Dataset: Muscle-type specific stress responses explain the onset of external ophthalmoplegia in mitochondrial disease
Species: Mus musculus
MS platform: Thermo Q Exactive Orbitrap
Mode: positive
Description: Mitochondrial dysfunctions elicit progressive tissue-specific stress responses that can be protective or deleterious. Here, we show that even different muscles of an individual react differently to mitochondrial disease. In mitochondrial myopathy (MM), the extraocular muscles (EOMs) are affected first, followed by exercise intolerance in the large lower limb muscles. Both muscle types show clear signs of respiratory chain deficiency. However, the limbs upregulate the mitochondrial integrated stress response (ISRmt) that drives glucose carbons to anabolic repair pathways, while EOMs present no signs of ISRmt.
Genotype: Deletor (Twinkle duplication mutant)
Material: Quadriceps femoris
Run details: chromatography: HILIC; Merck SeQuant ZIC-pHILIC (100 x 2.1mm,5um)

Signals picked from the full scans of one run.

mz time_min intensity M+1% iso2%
446.846 1.61 2.6e5 - -
261.121 1.61 2.0e5 - -
442.901 1.61 2.0e5 - -
56.013 1.61 1.2e5 - -
526.883 1.63 5.9e5 - -
486.865 1.63 3.9e5 11 -
424.864 1.64 3.3e5 - -
130.159 1.68 8.9e5 9 -
130.958 1.68 3.9e5 - -
323.528 1.68 2.0e5 58 -
128.915 1.68 1.4e5 - -
290.189 1.70 6.0e5 59 -
412.306 1.70 3.9e5 43 -
202.108 1.70 1.4e5 - -
426.321 1.70 1.3e5 57 -
381.056 1.70 1.3e5 - -
568.457 1.72 6.4e5 41 -
350.207 1.72 5.3e5 41 -
290.792 1.72 3.1e5 - -
427.265 1.72 2.8e5 78 -
391.495 1.72 2.7e5 48 -
267.785 1.72 2.3e5 - -
435.281 1.72 2.2e5 - -
347.628 1.72 2.2e5 - -
391.745 1.72 2.1e5 - -
290.992 1.72 2.0e5 - -
708.511 1.72 1.4e5 - -
363.238 1.74 9.9e5 22 -
263.684 1.74 6.6e5 - -
292.192 1.74 6.2e5 - -
433.781 1.74 5.1e5 - -
263.935 1.74 3.9e5 - -
347.427 1.74 3.9e5 - -
292.443 1.74 3.5e5 - -
290.591 1.74 3.2e5 - -
324.822 1.74 2.0e5 - -
332.872 1.74 1.9e5 - -
302.196 1.74 1.2e5 - -
540.426 1.76 1.4e6 36 -
256.850 1.76 1.1e6 49 -
362.987 1.76 1.1e6 51 -
294.861 1.76 9.0e5 48 -
334.479 1.76 8.7e5 36 -
334.730 1.76 7.6e5 - -
405.524 1.76 3.8e5 - -
347.227 1.76 3.7e5 - -
324.420 1.76 3.1e5 - -
324.621 1.76 3.1e5 - -
666.368 1.76 3.1e5 44 -
267.985 1.76 2.5e5 - -
362.298 1.76 2.3e5 - -
521.657 1.76 2.3e5 - -
682.363 1.76 2.1e5 - -
352.484 1.76 2.1e5 - -
498.804 1.76 1.7e5 - -
332.185 1.76 1.5e5 - -
385.179 1.76 1.3e5 - -
654.332 1.78 2.7e6 39 8
680.480 1.78 1.7e6 41 -
351.243 1.78 1.6e6 59 -
389.254 1.78 1.4e6 72 -
357.215 1.78 1.3e6 35 -
441.788 1.78 1.3e6 52 -
801.552 1.78 1.2e6 53 21
483.647 1.78 8.6e5 84 -
445.636 1.78 7.4e5 89 -
719.424 1.78 5.7e5 44 -
434.780 1.78 5.5e5 - -
663.453 1.78 4.6e5 54 -
434.032 1.78 4.4e5 - -
405.274 1.78 4.1e5 46 -
383.400 1.78 3.6e5 - -
462.322 1.78 2.9e5 - -
637.305 1.78 2.7e5 - -
343.199 1.78 2.4e5 - -
372.220 1.78 2.3e5 - -
534.286 1.78 2.2e5 - -
427.378 1.78 2.2e5 - -
497.207 1.78 2.0e5 - -
421.329 1.78 1.8e5 - -
322.212 1.78 1.8e5 - -
644.295 1.78 1.5e5 - -
578.039 1.78 1.4e5 157 -
621.310 1.80 6.2e5 45 -
583.377 1.80 5.1e5 61 -
447.347 1.80 4.5e5 - -
385.230 1.80 4.2e5 - -
488.395 1.80 3.7e5 - -
659.287 1.80 3.3e5 - -
419.315 1.80 3.1e5 - -
358.332 1.80 2.7e5 - -
399.347 1.80 2.6e5 - -
385.331 1.80 2.3e5 - -
531.408 1.80 2.1e5 - -
540.364 1.80 2.0e5 - -
371.163 1.80 1.7e5 - -
435.345 1.80 1.6e5 - -
405.298 1.80 1.6e5 - -
511.187 1.80 1.3e5 - -
391.284 1.82 7.7e5 - -
